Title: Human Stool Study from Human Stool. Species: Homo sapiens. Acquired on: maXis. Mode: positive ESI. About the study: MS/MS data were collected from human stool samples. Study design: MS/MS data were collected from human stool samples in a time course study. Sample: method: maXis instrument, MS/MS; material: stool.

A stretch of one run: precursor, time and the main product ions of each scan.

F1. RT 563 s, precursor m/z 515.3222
78.0934	12
91.0569	17
111.0391	11
133.0984	11
135.1079	12
145.0945	13
149.0565	13
169.0796	14
203.1371	17
207.1777	11
221.1399	12
234.1499	11
273.1548	14
449.4370	13
479.3052	16
485.3423	12
495.3372	11
497.3121	34
498.3048	13
499.1593	12
513.3388	14
515.3297	100

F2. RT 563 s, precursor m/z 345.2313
119.0825	11
133.0969	16
135.1121	11
139.0432	12
143.0491	13
143.0854	13
146.1011	11
149.1327	18
151.0655	12
155.0740	12
161.0917	12
177.1024	12
179.1398	13
215.1235	13
216.1538	14
226.2071	12
230.1253	12
230.1886	11
231.1289	15
309.1332	11
343.2156	45
345.2337	100

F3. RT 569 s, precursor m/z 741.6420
95.0833	32
107.0834	23
109.0980	34
123.1138	46
135.1128	35
137.1295	20
149.1281	100
151.1427	34
161.1281	21
163.1440	60
177.1586	41
191.1728	35
205.1892	28
215.1738	18
223.1976	27
231.2063	34
245.2206	37
271.2239	18
277.2455	20
455.3069	36
633.5835	51
634.5838	27

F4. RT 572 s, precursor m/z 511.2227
102.0711	3
119.0849	4
133.0841	3
145.0974	4
157.9513	3
163.1450	3
165.0865	6
176.0857	3
177.0498	3
187.1459	4
194.0297	3
205.1246	3
227.1923	5
273.1768	3
393.2049	5
419.3205	3
437.1933	3
452.2102	15
453.2108	7
469.3456	3
509.3057	4
511.2221	100

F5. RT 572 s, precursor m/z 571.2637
112.0740	22
135.0418	17
166.0831	27
192.0959	43
193.1007	14
201.0498	44
225.0453	16
251.0621	18
255.0605	14
310.1376	39
315.0931	10
336.1497	36
337.1620	11
338.1290	41
345.1013	11
373.0983	41
374.0986	15
401.0941	27
402.0945	13
458.1849	36
486.1790	100
487.1829	25

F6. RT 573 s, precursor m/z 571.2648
112.0734	29
155.0667	22
166.0814	23
166.1194	20
192.0973	44
201.0491	24
225.0509	32
255.0593	13
310.1355	55
319.0874	14
336.1528	40
338.1285	44
339.1353	14
345.1054	19
373.0950	45
374.1016	20
401.0930	19
458.1899	31
459.1873	16
486.1801	100
487.1813	39
488.1828	16

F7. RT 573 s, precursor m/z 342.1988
90.0565	7
105.0309	11
107.0845	8
112.0728	14
129.0648	10
131.0468	37
133.0982	7
135.0407	100
136.0447	9
138.0881	7
145.0596	14
149.1006	9
150.0883	9
159.0775	9
161.0554	13
164.1007	7
171.0776	8
179.1234	11
185.0905	8
199.1090	8
229.1168	14
342.1953	20

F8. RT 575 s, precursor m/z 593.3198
180.0974	52
181.1003	7
273.1518	2
299.1316	15
300.1346	5
301.1477	100
302.1505	23
303.1510	3
305.1795	2

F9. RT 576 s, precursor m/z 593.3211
180.0974	40
181.1013	4
273.1530	3
299.1317	9
301.1481	100
302.1508	24
303.1548	4

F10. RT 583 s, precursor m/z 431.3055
121.0605	49
123.1133	33
133.0974	43
139.0719	84
145.0968	28
147.1142	30
157.0971	39
159.1120	50
161.1251	26
165.0868	27
169.0984	28
173.0950	30
175.1076	31
251.1735	86
253.1883	26
255.2085	40
269.1832	54
270.1871	27
271.1970	47
273.2105	25
287.1924	100
288.1959	46

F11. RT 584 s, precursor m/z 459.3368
105.0647	3
121.0992	9
131.0816	4
135.0760	4
136.0743	4
149.0921	100
149.1265	4
150.0963	16
151.1027	4
152.0496	3
161.1267	3
163.0710	3
165.0500	5
165.0874	25
165.1164	4
175.1071	5
189.1233	5
201.1619	7
217.1166	4
220.1316	5
255.2079	4
457.3598	4

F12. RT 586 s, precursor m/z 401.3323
95.0826	36
107.0835	39
109.0997	29
121.0981	26
123.1147	31
133.0985	49
135.1134	100
147.1123	26
149.1286	84
159.1118	23
161.1278	33
163.1451	34
177.1597	26
187.1439	24
195.1339	23
201.1576	25
213.1566	27
249.1797	23
323.2666	48
341.2751	27
359.2857	67
360.2896	30

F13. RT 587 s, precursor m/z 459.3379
109.0972	12
121.1009	33
135.1146	13
136.0720	12
149.0928	100
150.0951	17
163.1405	15
165.0878	83
166.0882	19
167.0986	13
182.0719	12
183.1237	15
189.1589	17
191.1038	13
205.1161	16
245.1448	14
259.1897	12
397.2601	16
415.2414	17
442.2867	13
457.2926	17
457.3158	16

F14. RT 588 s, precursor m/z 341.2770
95.0857	36
107.0845	45
121.0978	34
131.0837	40
133.0978	29
135.0408	64
135.1132	41
147.1133	29
149.1301	46
157.0980	38
159.1136	77
161.1299	43
173.1284	31
187.1421	60
189.1564	30
199.1428	29
201.1566	55
213.1596	43
215.1737	43
241.1883	38
323.2646	100
341.2761	30

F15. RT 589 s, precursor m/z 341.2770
95.0840	8
107.0825	10
109.0976	7
119.0829	10
121.0976	6
135.0412	100
145.0988	6
147.1143	8
154.1198	8
159.1160	12
161.1274	9
171.1129	5
173.1290	7
175.1455	8
185.1264	5
187.1445	6
213.1592	13
215.1740	7
222.1796	10
227.1750	5
229.1895	5
323.2664	16

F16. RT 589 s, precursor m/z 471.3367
107.0832	9
109.0977	6
121.0989	5
133.1004	7
135.1145	8
149.0924	7
159.1140	6
161.1286	6
173.1289	8
175.1440	9
177.1595	5
189.1600	15
191.1742	6
217.1558	8
235.1644	19
236.1664	5
263.1597	12
271.2009	7
317.2053	18
407.3233	9
425.3361	5
471.3371	100

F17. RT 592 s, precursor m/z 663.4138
55.9442	5
102.0668	5
126.0937	6
139.1160	5
171.1073	6
183.1234	6
317.2007	29
318.2022	11
319.2187	6
320.2119	6
321.2406	5
342.1937	7
344.2138	15
349.1807	5
366.1940	58
367.1997	10
372.2809	7
428.2573	5
537.0142	5
537.2859	6
661.4131	14
663.4133	100

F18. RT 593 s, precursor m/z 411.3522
107.0816	10
109.0967	11
111.1120	7
123.0757	16
135.0342	8
140.0388	10
149.0923	100
150.0954	13
151.0708	79
163.1416	9
175.1387	9
177.0817	13
187.1088	8
187.1422	11
191.1008	34
192.1027	10
205.1145	13
215.1469	8
263.1512	9
274.1319	14
295.1052	8
357.2721	10

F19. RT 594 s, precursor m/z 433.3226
107.0823	10
121.0993	12
133.0998	9
137.0572	15
145.0976	14
147.1136	29
149.1257	13
159.1128	21
161.1287	27
173.1263	17
177.0868	13
253.1894	64
254.1922	17
255.2042	54
256.2067	14
271.1987	100
272.2031	22
273.2144	69
274.2192	21
289.2096	32
290.2165	10
299.2250	11

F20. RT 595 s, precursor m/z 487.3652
107.0874	11
119.0765	9
121.0992	10
143.0890	11
147.1118	15
155.0943	8
161.0645	9
169.1217	8
175.1449	10
187.1416	15
245.1438	10
255.2050	9
275.1536	7
287.1279	9
318.2487	8
321.2949	15
369.2633	8
388.2420	12
407.3116	8
485.2749	14
485.3429	29
487.3666	100

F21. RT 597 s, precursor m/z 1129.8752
149.1291	3
163.1446	3
169.1179	2
177.1594	2
195.1335	3
209.1485	2
223.1644	3
245.2206	2
249.1788	3
263.1953	3
323.2668	4
341.2771	12
342.2805	4
359.2885	100
360.2908	24
361.2928	3

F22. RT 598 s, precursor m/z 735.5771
109.0987	11
135.1139	9
149.1297	16
151.1079	8
163.1458	20
177.1597	10
181.1198	14
191.1765	10
195.1306	18
209.1499	11
217.1886	9
223.1636	7
235.1615	8
245.2208	9
249.1793	13
263.1935	20
323.2653	20
324.2713	9
341.2760	22
342.2776	8
359.2863	100
360.2885	20

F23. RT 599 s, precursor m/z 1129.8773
135.1141	2
149.1297	4
163.1446	4
169.1190	3
177.1597	3
191.1750	2
195.1345	4
209.1496	3
223.1645	3
237.1805	2
245.2210	3
249.1792	4
263.1955	3
277.2106	2
323.2670	5
341.2776	14
342.2809	4
359.2899	100
360.2915	27
361.2936	3

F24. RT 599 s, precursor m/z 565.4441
109.0986	10
121.0978	15
123.1153	10
135.1143	27
149.1292	32
163.1442	22
177.1232	9
177.1600	15
181.1176	9
191.1752	12
195.1341	32
203.1745	9
209.1493	9
245.2220	11
249.1800	19
263.1955	17
277.2133	9
323.2656	29
324.2678	9
341.2759	23
359.2865	100
360.2885	33

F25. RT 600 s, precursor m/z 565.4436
109.0989	13
121.0978	9
135.1131	23
149.1293	30
151.1080	7
163.1443	30
167.1024	7
177.1234	7
177.1586	22
181.1190	9
189.1590	7
195.1320	17
203.1746	9
209.1493	15
217.1913	8
249.1794	23
263.1930	8
277.2094	10
323.2664	24
341.2768	18
359.2858	100
360.2895	25

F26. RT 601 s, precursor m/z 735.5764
95.0847	15
135.1143	25
149.1277	17
163.1456	15
195.1322	22
209.1489	15
213.1622	11
223.1615	10
235.1680	11
245.2222	13
249.1787	16
263.1953	16
277.2102	13
301.1329	20
323.2650	43
324.2722	12
341.2757	40
342.2769	11
358.1917	10
359.2863	100
360.2880	38
455.3020	12

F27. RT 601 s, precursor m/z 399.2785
107.0838	56
109.0986	37
121.0983	58
133.0978	39
135.1144	100
147.1134	45
149.1294	80
161.1282	45
163.1080	35
163.1441	71
167.1018	28
175.1436	32
177.1580	29
187.1441	32
189.1577	36
209.1480	29
213.1589	31
215.1758	28
245.2204	30
323.2662	61
341.2760	30
359.2851	72

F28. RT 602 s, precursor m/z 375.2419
107.0845	16
119.0843	16
121.0981	14
131.0793	13
135.1160	22
145.0964	24
147.1113	17
149.1283	22
159.1143	21
159.1427	11
161.1266	14
173.1265	12
175.1428	16
177.1249	13
195.1322	12
197.1265	15
203.1717	15
229.1528	14
245.2139	15
323.2592	14
357.2669	15
375.2406	100

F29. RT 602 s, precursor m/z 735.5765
109.0981	11
135.1161	14
149.1290	30
163.1437	18
168.1074	13
177.1603	18
181.1171	14
189.1542	13
197.1051	11
203.1978	11
209.1447	12
249.1775	12
301.1324	29
302.1407	13
316.1630	14
341.2737	22
358.1927	18
359.2873	100
360.2908	41
363.2002	11
375.2411	15
457.3157	14

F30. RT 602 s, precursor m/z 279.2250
121.0274	11
149.0197	100
150.0237	11

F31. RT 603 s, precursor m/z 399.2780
95.0843	29
107.0828	55
109.0977	55
119.0827	25
121.0987	40
133.0983	24
135.1131	100
149.1289	63
161.1292	25
163.1444	55
187.1417	29
189.1609	38
195.1322	22
203.1721	33
213.1587	24
215.1747	22
217.1912	26
229.1880	23
323.2659	46
324.2651	22
341.2778	27
359.2863	52

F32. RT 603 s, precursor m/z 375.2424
91.0514	13
109.0988	11
123.1007	18
126.0870	12
135.1102	13
141.0876	11
159.1135	14
199.1464	17
201.0557	11
226.8058	11
229.1949	11
230.0623	13
245.2270	12
266.0956	14
271.1975	11
288.2298	12
323.2783	17
331.2104	13
339.1618	11
353.1907	13
358.2701	11
375.2437	100

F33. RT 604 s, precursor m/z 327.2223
95.0832	12
107.0831	23
109.0315	16
131.0829	19
133.1010	12
135.1093	21
145.0957	18
147.0712	15
147.1118	19
148.0564	12
163.1505	12
177.1609	22
181.0638	20
216.1074	13
239.1239	14
257.1431	16
265.1011	12
275.1428	15
314.0775	13
325.1609	13
325.2079	27
327.2204	100

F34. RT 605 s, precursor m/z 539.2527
107.0851	3
124.0806	2
138.1238	2
143.0695	2
147.1108	2
150.0925	2
163.1435	2
187.0562	7
201.1617	3
205.1974	3
225.7562	2
261.1313	3
283.0529	3
397.2373	3
411.3522	3
480.2365	11
480.3443	2
481.2465	2
487.1543	3
522.2526	2
537.3037	2
539.2522	100

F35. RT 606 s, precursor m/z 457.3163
105.0646	10
109.0993	9
121.0977	8
135.0734	8
137.0425	11
137.0917	14
149.0919	21
161.1244	7
165.0864	100
166.0885	8
175.1098	7
187.1461	9
189.1613	8
201.1620	8
203.1717	9
205.1150	8
217.1167	8
241.1867	8
263.1402	7
309.2649	9
455.2928	13
457.3166	19

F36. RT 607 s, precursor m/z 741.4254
124.0806	3
133.0818	3
149.1300	3
185.0764	3
187.1399	3
205.0042	3
249.2171	3
256.0980	3
263.1943	3
293.1742	4
319.2148	5
325.2658	4
353.1529	3
355.1598	3
359.2911	3
363.2103	3
367.2104	3
391.2328	3
538.2904	3
684.4351	3
739.4814	3
741.4252	100

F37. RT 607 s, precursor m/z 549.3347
95.0956	2
126.0888	3
167.0935	2
168.0980	2
173.1253	2
180.0974	11
214.1413	5
215.1736	2
229.1655	7
230.1656	2
242.1360	2
243.1433	2
257.1587	100
258.1617	27
259.1637	2
285.1743	3
289.1639	2
325.1945	4
433.2830	2
473.3233	2
547.3547	3

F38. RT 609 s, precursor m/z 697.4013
124.0756	2
136.1064	3
179.0929	2
193.1188	2
195.1701	2
200.0600	2
243.1098	2
285.2431	2
292.2289	2
303.2285	2
327.2242	7
357.2352	2
387.2120	2
391.2340	4
395.2518	2
449.3725	2
639.4045	7
640.3951	3
694.4498	3
695.3992	2
695.4587	2
697.4014	100

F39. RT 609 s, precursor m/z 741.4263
122.0119	4
135.1120	6
155.0667	9
184.9956	6
191.1698	6
229.1897	5
271.1658	4
307.2156	4
319.2153	13
367.2154	4
373.1894	5
373.1997	5
375.2361	7
377.1397	5
384.1503	5
391.2413	6
392.2431	4
405.2307	4
461.7734	5
471.3333	6
683.4149	5
741.4235	100

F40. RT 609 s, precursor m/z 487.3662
109.1006	10
121.0991	11
123.1128	8
131.0841	8
145.0980	10
147.1170	10
162.0906	8
165.0870	9
173.1292	8
177.1500	7
187.1436	12
191.1716	20
247.1640	9
277.2065	9
285.2655	7
353.2009	9
411.3339	7
414.1859	13
469.3532	10
485.3287	10
485.3531	9
487.3668	100

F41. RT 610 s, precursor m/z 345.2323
52.0769	11
95.0802	12
97.1046	14
104.0588	12
105.0271	12
112.0736	12
120.0796	17
121.1198	12
123.1156	16
124.8361	13
135.0415	100
145.0977	26
151.9004	14
157.0686	12
161.0585	23
163.0754	18
168.1384	13
189.0347	12
211.1065	16
259.0683	14
259.1643	12
343.2145	12

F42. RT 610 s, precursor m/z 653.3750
155.0674	2
158.9701	2
185.0731	2
319.2157	2
320.2200	2
324.2460	2
327.2205	7
333.2308	2
335.1195	2
345.2314	3
351.2419	11
352.2476	2
358.1794	2
373.1896	2
375.2442	2
567.2747	3
595.3654	3
596.3820	2
597.3723	2
650.4108	2
651.4155	2
653.3760	100

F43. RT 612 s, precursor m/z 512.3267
119.0833	18
135.1136	38
147.1146	19
154.0457	26
161.1282	17
163.1068	22
163.1434	29
177.1252	45
177.1604	20
189.1575	28
208.0547	18
231.1696	17
236.0856	45
250.1031	16
318.1647	19
323.2696	42
341.2771	65
342.2787	18
386.2214	17
449.2177	16
494.3163	100
495.3154	37

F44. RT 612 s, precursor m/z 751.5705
121.0989	2
135.1138	6
147.1128	5
149.1300	3
161.1290	7
175.1444	5
181.1192	3
195.1330	4
207.1321	3
215.1735	2
221.1493	3
229.1534	4
235.1640	2
243.2050	3
321.2509	5
339.2618	31
340.2639	9
357.2718	100
358.2746	27
359.2809	7
375.2822	23
376.2860	6

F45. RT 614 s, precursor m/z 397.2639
91.0517	18
95.0861	20
121.0981	21
135.1142	17
149.0938	15
149.1249	38
155.0693	33
159.1135	15
161.1318	21
163.0716	25
163.1458	19
174.9903	22
187.1428	15
195.1316	23
201.1591	29
205.1887	26
227.1790	27
232.1692	18
243.2068	17
251.0497	15
359.2845	15
397.2611	100

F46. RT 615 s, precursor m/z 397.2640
95.0476	19
95.0837	30
125.0561	21
135.1148	40
149.1293	28
153.0934	19
155.0638	36
156.0688	27
163.0756	22
163.1458	20
175.1452	24
177.1576	20
187.1471	28
189.1574	21
195.1315	22
203.1714	19
209.1502	21
219.1754	21
249.1772	19
272.1267	24
323.2617	35
397.2610	100

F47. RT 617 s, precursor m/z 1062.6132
120.0830	5
129.0734	5
143.0615	5
145.0992	5
155.0654	17
173.0772	6
191.0158	5
216.1811	5
217.0958	7
271.0544	5
313.1597	5
325.1726	6
389.1656	5
400.0158	6
431.2079	5
497.0240	5
497.1746	5
553.2857	9
557.8502	5
636.3775	5
666.3213	5
1062.6188	100

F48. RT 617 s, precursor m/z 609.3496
64.9298	8
82.0402	7
102.0651	9
175.0934	8
207.1376	8
273.1112	12
279.2197	8
294.1461	8
301.1330	10
301.2123	9
322.2722	9
327.2320	8
331.1896	9
331.2144	11
338.2848	8
340.2729	8
368.1263	8
401.1138	8
418.2886	11
551.3476	12
607.3854	9
609.3493	100

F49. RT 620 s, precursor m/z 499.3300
121.0993	1
160.0782	1
165.0862	2
166.0914	1
167.1055	2
186.0599	2
187.0681	3
195.0855	1
223.1541	1
259.2155	1
317.2402	3
335.2483	24
336.2513	7
337.2520	2
480.3076	2
481.3215	25
481.3964	1
482.3187	7
483.3248	1
497.3065	1
497.3481	2
499.3300	100

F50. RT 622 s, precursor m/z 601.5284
121.0991	8
135.1141	14
139.1090	15
149.1294	16
153.1239	15
163.1449	17
167.1393	13
171.1341	8
177.1600	13
181.1548	12
185.1491	8
191.1752	9
195.1700	10
199.1648	8
209.1856	8
213.1798	7
247.2372	56
248.2401	11
265.2478	85
266.2506	16
283.2583	100
284.2607	17

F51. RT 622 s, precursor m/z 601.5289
121.0989	10
125.0939	9
135.1142	17
139.1089	17
149.1295	19
153.1243	17
163.1445	19
167.1394	15
171.1340	10
177.1600	15
181.1548	15
185.1494	11
191.1750	10
195.1707	12
199.1648	10
213.1801	9
247.2373	65
248.2400	13
265.2480	92
266.2507	19
283.2581	100
284.2609	20

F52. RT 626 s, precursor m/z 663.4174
125.1274	5
172.9905	4
191.0005	4
323.2454	6
324.2482	9
327.2242	64
328.2267	11
329.2321	5
343.1734	6
345.1671	6
351.2335	4
359.2479	72
360.2518	70
361.2570	20
362.2540	6
363.2850	5
364.2547	4
365.2560	4
366.2601	4
605.4128	6
661.4191	5
663.4176	100

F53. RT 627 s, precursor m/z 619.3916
133.0981	2
139.0580	2
219.1314	3
239.1478	2
301.1173	2
301.1493	2
317.1951	2
319.2175	20
320.2156	6
321.2327	15
323.2490	60
324.2474	3
327.2271	3
331.9373	2
343.2174	2
351.2067	2
393.9603	2
540.0012	4
561.3911	10
562.3956	4
617.3752	2
619.3915	100

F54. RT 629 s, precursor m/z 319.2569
95.0476	31
95.0841	7
105.0673	10
107.0826	13
113.0576	100
114.0604	7
117.0680	11
119.0832	10
121.0976	7
131.0823	16
133.0964	9
135.1157	7
137.0923	9
145.0977	12
147.1148	8
149.1297	8
153.0865	9
159.1133	8
161.1317	7
163.1459	10
165.0873	40
171.1151	10

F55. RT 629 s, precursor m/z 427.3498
95.0833	3
105.0638	3
107.0829	3
109.0990	3
111.0782	6
135.0778	3
137.0941	5
137.1315	4
147.1115	3
149.0943	6
151.0723	6
163.0727	4
165.0878	100
166.0922	15
175.1445	5
177.0853	5
179.1005	4
189.1583	3
191.1016	3
205.1177	9
339.2133	6
357.2227	4

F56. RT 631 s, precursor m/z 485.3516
127.0536	3
133.0996	3
137.0531	2
145.0443	4
147.1095	4
159.1157	4
165.0523	2
176.1102	3
189.1197	3
191.1726	4
227.1750	4
315.2247	3
321.2708	24
321.3201	4
322.2744	10
339.2177	3
339.2657	3
383.4270	3
429.3186	3
435.3157	2
483.2526	3
485.3504	100

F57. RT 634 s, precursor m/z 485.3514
94.0192	2
109.1057	2
111.0817	2
163.1934	2
191.1736	2
211.1479	2
251.1814	2
255.0744	2
271.2019	2
285.2085	2
305.2157	2
321.1996	2
321.2723	20
322.2723	4
339.2291	2
396.2463	3
399.4916	2
423.3177	2
469.3188	2
478.0823	2
483.3236	4
485.3505	100

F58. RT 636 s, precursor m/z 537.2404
122.0303	4
133.0965	6
135.0440	3
137.0587	6
149.1287	5
173.0871	5
187.0603	14
208.0525	5
236.8815	4
241.8851	3
249.1701	4
288.9940	3
289.2137	5
297.2446	4
327.2201	3
404.2092	4
433.2548	4
464.2127	7
465.2203	4
478.2263	6
535.3018	4
537.2397	100

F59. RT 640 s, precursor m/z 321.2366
95.0474	12
97.0793	6
107.0885	9
113.0583	14
119.0839	6
121.1178	6
123.0064	6
129.0691	7
131.0878	6
135.1136	19
143.0869	6
145.0977	14
147.1231	6
153.0854	7
165.0910	8
179.1064	7
188.0688	7
201.0961	6
201.1607	6
209.0862	7
305.2400	8
321.2330	100

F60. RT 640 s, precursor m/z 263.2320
95.0816	50
97.0618	58
105.0645	56
107.0846	83
109.1012	47
119.0822	62
120.0875	34
121.0971	55
123.1131	32
135.1094	80
147.1159	64
149.1289	100
150.1273	34
152.0985	50
156.9768	40
161.1272	63
165.0805	33
167.1376	36
178.1128	35
191.0656	51
245.0894	33
245.2195	87

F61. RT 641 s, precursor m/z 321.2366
95.0833	7
105.0697	6
107.0854	7
108.0916	7
109.0988	9
113.0588	7
119.0832	10
145.0750	5
145.0952	8
147.1149	8
165.1261	6
173.1300	8
199.1471	7
201.1594	11
223.1171	7
235.2322	10
241.1991	7
259.1963	7
269.2224	11
287.2358	8
305.2417	5
321.2330	100

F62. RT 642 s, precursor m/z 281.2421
93.0674	43
95.0845	51
97.0618	20
105.0697	20
107.0830	95
109.0990	54
111.0785	29
119.0829	20
121.0978	100
123.1133	34
135.1138	67
139.1082	33
141.1243	28
149.0208	38
149.1288	66
150.0258	22
161.1288	21
163.1436	60
177.1595	36
191.1759	27
205.1885	20
247.2371	28

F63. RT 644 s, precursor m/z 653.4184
185.0068	16
189.0011	18
215.0529	36
271.0778	39
273.0816	20
284.0857	20
286.0817	15
289.0912	14
299.1079	19
321.2307	48
322.2359	16
336.1760	14
353.1681	28
355.1731	35
356.1750	17
370.1804	61
371.1811	100
372.1845	25
373.1788	80
374.1836	26
375.1745	31
391.1963	18
